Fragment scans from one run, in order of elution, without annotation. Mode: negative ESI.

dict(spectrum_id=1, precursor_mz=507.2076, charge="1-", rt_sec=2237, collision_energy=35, mz=[462.3053, 461.4118], intensity=[100, 27])

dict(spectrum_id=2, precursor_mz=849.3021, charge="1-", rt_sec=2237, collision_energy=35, mz=[831.8121, 830.4297, 828.6385, 800.4800, 788.3104, 764.3838, 762.5539, 728.2592, 718.2258, 717.2999, 709.9989, 700.3627, 670.0880, 624.6383, 526.1125, 515.1422, 507.1517, 478.2260, 476.2644, 473.3737, 407.3271, 387.9988], intensity=[71, 88, 36, 45, 63, 54, 46, 43, 74, 100, 34, 19, 22, 21, 20, 23, 18, 56, 43, 51, 31, 20])

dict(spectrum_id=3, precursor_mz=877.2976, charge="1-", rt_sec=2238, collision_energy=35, mz=[859.5257, 858.3156, 853.8850, 847.8373, 833.4255, 791.2870, 787.1209, 759.5266, 701.4490, 699.6762, 671.1835, 583.4783, 548.9409, 531.2021, 520.1959, 519.1245, 507.0367, 496.1946, 475.2015, 451.3922, 399.4244, 355.2693], intensity=[13, 17, 8, 16, 59, 16, 7, 10, 15, 8, 11, 8, 8, 15, 18, 8, 7, 7, 100, 7, 8, 29])

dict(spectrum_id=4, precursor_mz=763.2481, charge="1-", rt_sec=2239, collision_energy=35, mz=[745.4005, 744.1653, 742.4651, 727.3462, 719.4155, 717.7165, 650.6552, 647.3732, 643.3583, 630.5324, 617.5114, 611.2722, 601.2410, 600.3500, 599.2646, 571.2019, 433.2171, 401.3954, 361.2239, 360.2074, 343.2244, 299.1640], intensity=[28, 12, 8, 7, 31, 3, 7, 12, 7, 8, 3, 4, 23, 6, 8, 3, 7, 4, 100, 5, 5, 3])

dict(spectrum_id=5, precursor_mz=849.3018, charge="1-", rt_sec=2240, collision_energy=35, mz=[832.3146, 830.3814, 823.8199, 818.6461, 806.6124, 718.4627, 712.4271, 683.4631, 674.1431, 670.5771, 628.3602, 600.4937, 567.3156, 561.4000, 539.2986, 514.1198, 485.0615, 466.2860, 463.3696, 402.9310, 381.8207, 327.1546], intensity=[100, 74, 41, 31, 54, 13, 83, 30, 21, 14, 23, 22, 14, 16, 28, 30, 21, 13, 14, 14, 13, 16])

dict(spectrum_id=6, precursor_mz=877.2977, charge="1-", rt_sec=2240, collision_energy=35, mz=[859.4084, 857.8735, 847.5466, 833.6003, 832.7263, 817.7181, 807.2075, 801.7543, 790.6372, 755.2526, 571.4126, 565.5790, 550.1826, 520.4929, 519.3516, 493.5007, 475.2258, 473.2819, 461.1317, 441.8196, 355.9624, 354.9455], intensity=[42, 19, 11, 100, 15, 11, 10, 16, 9, 32, 9, 9, 13, 25, 24, 10, 46, 11, 13, 15, 21, 45])

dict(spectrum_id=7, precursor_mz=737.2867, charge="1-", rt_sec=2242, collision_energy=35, mz=[719.3358, 701.2106, 700.5978, 693.2213, 689.4707, 688.4697, 677.3030, 675.2938, 661.1719, 639.5388, 620.8288, 617.4255, 615.2783, 574.4595, 545.2783, 533.3979, 515.4394, 422.8284, 361.1387, 355.3052, 335.1577, 261.1038], intensity=[100, 14, 15, 68, 37, 15, 13, 28, 13, 14, 26, 22, 49, 21, 18, 17, 12, 16, 15, 11, 31, 13])

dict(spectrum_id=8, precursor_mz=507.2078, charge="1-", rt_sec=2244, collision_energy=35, mz=[465.3183, 463.2344], intensity=[9, 100])

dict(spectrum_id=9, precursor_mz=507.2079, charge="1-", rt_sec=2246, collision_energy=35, mz=[465.2996, 463.3063, 462.5269], intensity=[12, 100, 12])

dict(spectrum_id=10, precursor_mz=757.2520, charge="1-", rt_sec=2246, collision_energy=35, mz=[739.4506, 738.4794, 713.4565, 712.6519, 635.2005, 629.1822, 611.4745, 610.1672, 580.5660, 401.2396, 355.1551, 285.0789], intensity=[5, 2, 7, 5, 4, 5, 3, 7, 2, 6, 100, 5])

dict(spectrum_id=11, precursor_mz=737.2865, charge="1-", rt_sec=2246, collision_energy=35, mz=[719.3958, 718.5119, 701.5298, 693.2891, 692.2558, 677.4842, 673.3034, 669.9603, 651.2615, 619.0672, 617.2847, 603.3493, 575.3533, 573.2978, 561.5759, 489.1920, 411.2485, 410.0067, 369.1843, 355.0345, 335.2773, 274.9320], intensity=[55, 43, 33, 100, 39, 52, 22, 30, 22, 28, 31, 46, 31, 26, 24, 24, 42, 33, 28, 21, 54, 21])

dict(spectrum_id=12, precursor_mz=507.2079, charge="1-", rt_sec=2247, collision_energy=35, mz=[465.3068, 463.2022], intensity=[11, 100])

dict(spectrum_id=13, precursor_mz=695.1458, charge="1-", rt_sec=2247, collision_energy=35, mz=[677.6524, 677.0198, 665.3209, 651.2924, 650.6472, 649.3093, 591.6240, 587.0483, 561.4625, 531.3248, 530.5178, 519.2045, 518.2756, 517.2268, 501.2100, 500.2300, 489.2460, 369.1006], intensity=[4, 5, 4, 100, 9, 4, 3, 2, 2, 3, 3, 35, 47, 20, 3, 2, 23, 2])

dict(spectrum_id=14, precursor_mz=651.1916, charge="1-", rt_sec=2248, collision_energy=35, mz=[531.2807, 489.2808, 447.1792, 446.3356, 327.1909, 285.1685, 284.2159], intensity=[10, 100, 6, 7, 7, 54, 2])

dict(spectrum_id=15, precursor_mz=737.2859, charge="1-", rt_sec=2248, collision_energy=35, mz=[720.1416, 719.3809, 693.2551, 689.3900, 677.4543, 675.4352, 619.3746, 617.4148, 615.3267, 602.8743, 575.3050, 561.4116, 541.2298, 537.1765, 515.8259, 495.2635, 409.0917, 361.2001, 355.1268, 337.1885, 334.9346, 323.1343], intensity=[16, 100, 30, 9, 21, 12, 25, 22, 50, 16, 22, 22, 10, 28, 14, 13, 11, 21, 13, 13, 58, 9])

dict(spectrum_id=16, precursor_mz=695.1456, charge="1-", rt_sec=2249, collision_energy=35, mz=[651.2587, 531.2661, 489.1990], intensity=[100, 4, 26])

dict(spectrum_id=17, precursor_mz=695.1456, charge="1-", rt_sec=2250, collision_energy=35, mz=[678.4967, 676.4889, 660.4310, 659.3968, 652.2645, 651.5172, 635.3044, 578.6360, 558.5546, 547.1430, 537.4855, 534.5106, 532.3585, 520.2143, 519.4343, 490.2980, 489.0705, 467.0827, 358.2229], intensity=[2, 2, 3, 3, 100, 15, 4, 3, 3, 3, 3, 2, 2, 8, 12, 25, 3, 2, 3])

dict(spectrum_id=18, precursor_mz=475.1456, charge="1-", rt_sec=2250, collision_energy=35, mz=[457.3274, 456.2986, 445.0213, 439.3725, 431.2380, 430.1513, 429.3623, 415.1817, 413.4363, 381.1446, 357.2733, 343.2470, 313.1976, 299.1737, 281.0714, 255.1467, 233.1556, 205.1294, 174.9610, 173.0551, 161.1321, 156.9021], intensity=[99, 8, 7, 25, 21, 7, 23, 100, 22, 30, 15, 34, 12, 19, 11, 22, 12, 18, 23, 5, 6, 7])

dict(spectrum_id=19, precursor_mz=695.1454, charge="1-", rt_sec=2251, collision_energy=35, mz=[651.2227, 531.2745, 489.2158], intensity=[100, 5, 25])

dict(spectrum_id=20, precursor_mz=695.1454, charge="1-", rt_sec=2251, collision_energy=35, mz=[652.3864, 651.3735, 574.1879, 532.3345, 531.1574, 519.2194, 490.3313, 489.2505], intensity=[100, 43, 2, 3, 3, 2, 19, 18])

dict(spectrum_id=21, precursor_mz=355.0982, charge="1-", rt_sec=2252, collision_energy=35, mz=[337.2087, 293.1710, 267.1023, 259.2425, 249.1624, 233.1541, 223.0925, 215.0442, 211.0633, 205.1228, 193.1484, 189.0903, 177.0335, 171.0465, 167.0678, 160.1253, 147.0840, 139.0110, 135.0464, 126.9632, 120.9016, 119.0729], intensity=[3, 3, 17, 2, 7, 9, 28, 10, 48, 21, 28, 100, 5, 12, 23, 3, 6, 4, 7, 6, 14, 2])

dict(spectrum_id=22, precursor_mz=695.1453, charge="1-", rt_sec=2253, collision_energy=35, mz=[652.2688, 651.2410, 532.3389, 531.1537, 490.1730, 489.2216], intensity=[100, 60, 3, 2, 20, 23])

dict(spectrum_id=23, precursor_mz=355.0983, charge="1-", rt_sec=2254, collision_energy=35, mz=[337.1726, 267.1041, 249.1340, 233.1587, 223.1077, 215.1604, 211.1147, 205.0988, 193.0926, 189.0554, 186.9592, 177.0671, 171.0046, 166.9820, 161.1061, 160.1284, 146.9860, 138.9895, 135.1305, 133.0231, 126.9200, 120.9734], intensity=[4, 15, 6, 5, 25, 8, 52, 18, 24, 100, 4, 3, 11, 17, 4, 3, 4, 4, 6, 3, 7, 17])

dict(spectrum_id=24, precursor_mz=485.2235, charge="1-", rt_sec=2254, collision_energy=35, mz=[439.2853], intensity=[100])

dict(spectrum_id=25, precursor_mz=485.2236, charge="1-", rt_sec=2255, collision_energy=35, mz=[439.3067], intensity=[100])

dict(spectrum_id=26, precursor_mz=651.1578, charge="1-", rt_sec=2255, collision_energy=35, mz=[531.1944, 489.1988, 447.2579, 446.3070, 327.1235, 285.0562], intensity=[11, 100, 10, 7, 7, 61])

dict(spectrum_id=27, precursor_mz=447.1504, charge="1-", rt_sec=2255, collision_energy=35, mz=[401.3017, 357.3034, 327.1243, 314.1026, 285.0444, 284.0416, 283.1070], intensity=[100, 2, 2, 3, 47, 25, 13])

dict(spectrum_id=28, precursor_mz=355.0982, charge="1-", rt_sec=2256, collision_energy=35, mz=[337.0202, 293.1518, 267.0712, 249.1459, 233.1124, 223.1270, 215.0919, 211.0097, 205.0396, 193.0506, 189.0702, 178.9177, 171.0569, 167.0533, 161.1548, 160.0799, 147.0383, 138.9240, 135.0026, 133.0060, 127.0595, 120.8482], intensity=[5, 4, 14, 8, 4, 32, 7, 40, 15, 13, 100, 2, 12, 16, 3, 3, 6, 3, 7, 4, 5, 13])

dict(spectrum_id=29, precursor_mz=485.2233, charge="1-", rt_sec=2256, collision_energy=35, mz=[439.3072], intensity=[100])

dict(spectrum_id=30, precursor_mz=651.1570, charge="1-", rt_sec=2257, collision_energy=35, mz=[531.2470, 489.2081, 447.1915, 446.1259, 327.1124, 285.0633], intensity=[16, 100, 11, 7, 6, 61])

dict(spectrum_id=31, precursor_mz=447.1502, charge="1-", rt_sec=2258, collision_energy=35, mz=[429.1944, 417.4608, 401.2414, 387.4530, 345.3279, 327.1134, 314.1362, 298.1847, 285.1631, 284.0509, 283.1781, 267.0542, 246.9497, 163.1296, 152.9963], intensity=[10, 4, 100, 2, 3, 7, 3, 3, 68, 81, 45, 3, 3, 2, 2])

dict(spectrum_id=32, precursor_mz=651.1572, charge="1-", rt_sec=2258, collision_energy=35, mz=[531.2812, 489.2116, 447.2507, 446.2408, 327.0694, 285.0920], intensity=[12, 100, 12, 7, 7, 59])

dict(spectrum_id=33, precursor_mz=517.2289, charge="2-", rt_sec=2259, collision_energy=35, mz=[499.3691, 485.1898, 473.3389, 385.2607, 365.2277, 355.1575, 337.1781, 327.1866, 319.0527, 293.0159, 233.1163, 223.0474, 205.1317, 191.0283, 190.3229, 189.1058, 179.1130, 175.1080, 164.0085, 161.0526, 152.9750, 148.8503], intensity=[4, 10, 7, 10, 18, 14, 18, 5, 7, 28, 48, 5, 100, 4, 4, 4, 14, 4, 16, 4, 6, 5])

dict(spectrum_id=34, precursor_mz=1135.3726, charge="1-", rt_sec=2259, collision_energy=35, mz=[1117.4457, 1116.5750, 1101.4021, 1090.5631, 1083.2445, 1064.6296, 1062.0986, 975.8153, 687.6450], intensity=[29, 5, 7, 43, 37, 100, 10, 18, 32])

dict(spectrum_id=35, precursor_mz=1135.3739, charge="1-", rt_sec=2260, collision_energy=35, mz=[973.3668, 931.4480, 826.5229, 805.1937, 747.2194], intensity=[62, 74, 100, 89, 48])

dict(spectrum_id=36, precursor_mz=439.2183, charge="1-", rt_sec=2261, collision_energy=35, mz=[393.1944, 307.2169, 160.9840], intensity=[74, 100, 6])

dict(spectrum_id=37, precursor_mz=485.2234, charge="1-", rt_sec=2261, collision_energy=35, mz=[442.1512, 440.3950, 439.3730], intensity=[3, 100, 64])

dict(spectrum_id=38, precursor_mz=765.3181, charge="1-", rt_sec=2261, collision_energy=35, mz=[747.3227, 745.7275, 728.8320, 721.4039, 720.3602, 719.2452, 686.9990, 679.2071, 676.4643, 675.2079, 649.4843, 643.6973, 633.1868, 607.3751, 603.1957, 585.5497, 559.2190, 517.2625, 447.4429, 440.0562, 437.1871, 325.2289], intensity=[23, 5, 4, 21, 8, 100, 4, 8, 4, 12, 8, 5, 4, 4, 32, 15, 5, 5, 4, 4, 8, 35])

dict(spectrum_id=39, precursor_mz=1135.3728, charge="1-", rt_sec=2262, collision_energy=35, mz=[1093.5581, 769.4363, 658.3055, 511.1730], intensity=[100, 22, 10, 43])

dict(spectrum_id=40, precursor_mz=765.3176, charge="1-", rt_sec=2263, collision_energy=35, mz=[747.4086, 744.8201, 735.5934, 730.3450, 727.4608, 721.1423, 719.1956, 705.3162, 685.5396, 675.0981, 657.4305, 633.1511, 603.4428, 602.3002, 585.4286, 567.5437, 439.1704, 438.3884, 343.2751, 337.2295, 325.1487, 309.0835], intensity=[15, 5, 6, 5, 5, 19, 100, 7, 6, 24, 8, 18, 10, 7, 20, 6, 5, 7, 7, 5, 19, 5])

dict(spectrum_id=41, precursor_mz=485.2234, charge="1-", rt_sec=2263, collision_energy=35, mz=[440.3341, 439.3097], intensity=[90, 100])

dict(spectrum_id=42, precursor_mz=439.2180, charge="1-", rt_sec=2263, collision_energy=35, mz=[393.2849, 307.1958, 160.9075], intensity=[100, 77, 6])

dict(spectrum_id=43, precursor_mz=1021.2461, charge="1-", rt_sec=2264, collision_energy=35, mz=[1003.5824, 933.2874, 892.0441, 844.0161, 741.2960, 690.6773, 656.3912, 645.4342, 559.2761, 483.6645, 472.8676], intensity=[100, 18, 21, 16, 7, 10, 34, 43, 52, 21, 39])

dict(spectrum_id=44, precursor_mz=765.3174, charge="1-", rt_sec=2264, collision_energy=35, mz=[755.5685, 747.3681, 729.1656, 721.2759, 719.1888, 703.3160, 679.3565, 675.1904, 673.8040, 643.4002, 633.5049, 632.5088, 617.2783, 615.4760, 603.2685, 563.3012, 560.3340, 439.4427, 406.2426, 355.1927, 325.2188, 309.1965], intensity=[5, 9, 6, 30, 100, 6, 7, 22, 5, 4, 6, 5, 4, 4, 22, 6, 4, 7, 4, 3, 28, 3])

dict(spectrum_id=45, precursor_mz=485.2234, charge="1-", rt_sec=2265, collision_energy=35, mz=[440.3378, 439.3045], intensity=[100, 62])

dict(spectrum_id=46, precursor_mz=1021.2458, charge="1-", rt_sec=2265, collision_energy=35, mz=[913.5652, 905.2552, 817.4449, 769.5399, 727.8819, 721.4539, 694.4503, 395.0773], intensity=[68, 75, 10, 62, 33, 38, 100, 42])

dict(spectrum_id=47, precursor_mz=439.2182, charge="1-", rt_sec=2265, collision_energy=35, mz=[393.2300, 307.2196, 161.0678], intensity=[100, 64, 5])

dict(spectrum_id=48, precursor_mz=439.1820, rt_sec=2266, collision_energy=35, mz=[393.2398, 307.1936, 161.0127], intensity=[100, 56, 5])

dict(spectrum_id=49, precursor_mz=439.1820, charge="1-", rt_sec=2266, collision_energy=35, mz=[393.2459, 307.3044, 160.9892], intensity=[100, 43, 4])

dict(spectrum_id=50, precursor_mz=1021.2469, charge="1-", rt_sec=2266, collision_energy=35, mz=[977.6776, 856.5328, 514.2385], intensity=[100, 59, 60])

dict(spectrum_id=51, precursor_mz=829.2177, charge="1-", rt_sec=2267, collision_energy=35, mz=[811.3420, 761.3307, 623.2907, 605.2015, 515.3257, 505.2316, 427.2999, 353.2019, 341.1620, 325.1255, 313.2120, 311.2701, 299.1163, 298.0971, 297.0873, 284.1092, 283.0569, 265.1430, 255.1036, 240.1078, 239.0225], intensity=[3, 3, 100, 5, 6, 3, 3, 2, 13, 2, 14, 3, 92, 13, 2, 11, 10, 4, 9, 5, 3])

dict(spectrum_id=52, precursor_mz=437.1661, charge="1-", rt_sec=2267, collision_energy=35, mz=[419.3017, 401.2440, 393.0909, 391.2200, 377.2249, 331.1836, 327.0659, 319.2523, 305.2341, 214.9558, 193.0662, 191.1162, 189.0933, 174.9803, 173.0477, 157.0848, 130.9818], intensity=[73, 5, 2, 100, 50, 9, 2, 10, 8, 6, 4, 7, 3, 19, 15, 10, 3])

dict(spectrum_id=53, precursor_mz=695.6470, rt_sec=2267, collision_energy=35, mz=[651.2354, 531.2380, 489.2090], intensity=[100, 3, 28])

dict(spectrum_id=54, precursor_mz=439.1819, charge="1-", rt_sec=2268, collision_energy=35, mz=[393.3009, 307.2318, 160.9418], intensity=[100, 37, 3])

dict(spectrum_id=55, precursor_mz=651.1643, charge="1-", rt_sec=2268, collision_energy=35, mz=[531.1729, 489.1923, 447.2309, 446.1591, 327.0504, 285.0568], intensity=[11, 100, 11, 5, 6, 57])

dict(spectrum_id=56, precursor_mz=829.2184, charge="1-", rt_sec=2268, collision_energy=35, mz=[637.2656, 623.2496, 605.3296, 515.3210, 385.1000, 371.1526, 353.1269, 341.1488, 325.1410, 313.1494, 311.2094, 299.1915, 298.3102, 297.3429, 284.1335, 283.0390, 265.1453, 255.1787, 254.0603, 240.0671, 239.1447], intensity=[3, 100, 6, 8, 2, 2, 3, 10, 4, 16, 2, 86, 15, 5, 10, 10, 4, 8, 2, 3, 3])

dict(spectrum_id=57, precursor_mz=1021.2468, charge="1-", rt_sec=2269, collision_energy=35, mz=[1003.4845, 986.0116, 978.6191, 936.3724, 823.4926, 811.3005, 739.7443, 711.5205, 688.5597, 684.3704, 663.3766, 654.4918, 646.3800, 557.2253], intensity=[30, 9, 59, 40, 23, 17, 95, 19, 100, 21, 23, 13, 30, 34])

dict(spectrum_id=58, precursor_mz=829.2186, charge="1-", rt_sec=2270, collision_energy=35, mz=[623.2459, 605.2741, 515.1409, 427.0289, 413.2060, 371.1023, 341.1193, 325.1309, 313.1331, 299.1146, 298.0894, 284.0931, 283.1195, 265.0825, 255.1431, 240.2067, 239.0695], intensity=[100, 7, 7, 2, 2, 3, 11, 4, 14, 90, 11, 10, 13, 4, 5, 6, 4])

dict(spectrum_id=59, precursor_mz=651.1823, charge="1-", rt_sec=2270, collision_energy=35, mz=[531.1392, 489.1659, 447.1586, 446.2743, 327.1229, 285.0598], intensity=[14, 100, 11, 5, 6, 58])

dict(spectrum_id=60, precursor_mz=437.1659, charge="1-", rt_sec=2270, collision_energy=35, mz=[419.3112, 401.3774, 391.2190, 390.0165, 377.2590, 375.2986, 319.1258, 305.2355, 301.2333, 214.9607, 193.1192, 174.8278, 173.0861, 160.8618, 157.0004, 148.8876, 130.9151, 128.9680], intensity=[52, 4, 100, 6, 25, 4, 3, 2, 4, 4, 3, 20, 10, 3, 6, 2, 6, 3])

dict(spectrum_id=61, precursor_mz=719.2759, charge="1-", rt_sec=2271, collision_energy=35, mz=[689.1529, 675.1923, 661.2776, 657.4534, 633.2717, 629.1282, 542.4684, 497.2903, 463.3643, 367.2493, 359.3361], intensity=[13, 23, 36, 19, 39, 53, 100, 19, 16, 48, 15])

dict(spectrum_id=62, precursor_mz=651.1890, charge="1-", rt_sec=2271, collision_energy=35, mz=[531.2347, 489.2029, 447.2372, 446.1431, 327.0640, 285.0634], intensity=[12, 100, 12, 5, 8, 61])

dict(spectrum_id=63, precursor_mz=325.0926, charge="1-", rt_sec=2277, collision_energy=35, mz=[278.9722, 162.9786, 161.0151, 158.9603, 142.9223, 124.9608, 119.0540, 112.9852, 100.9733, 98.9473, 97.0016], intensity=[4, 15, 100, 14, 6, 3, 49, 14, 17, 2, 3])

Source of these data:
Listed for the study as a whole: Petroselinum crispum, blank sample
Instrument: LTQ-FT (Thermo Fisher Scientific)
Sample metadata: tissue: shoot; treatment: cultivation shelf grown, 15N labeled; cultivar: Paramount; organism: Petroselinum crispum
Title: LC-MS analysis of parsley
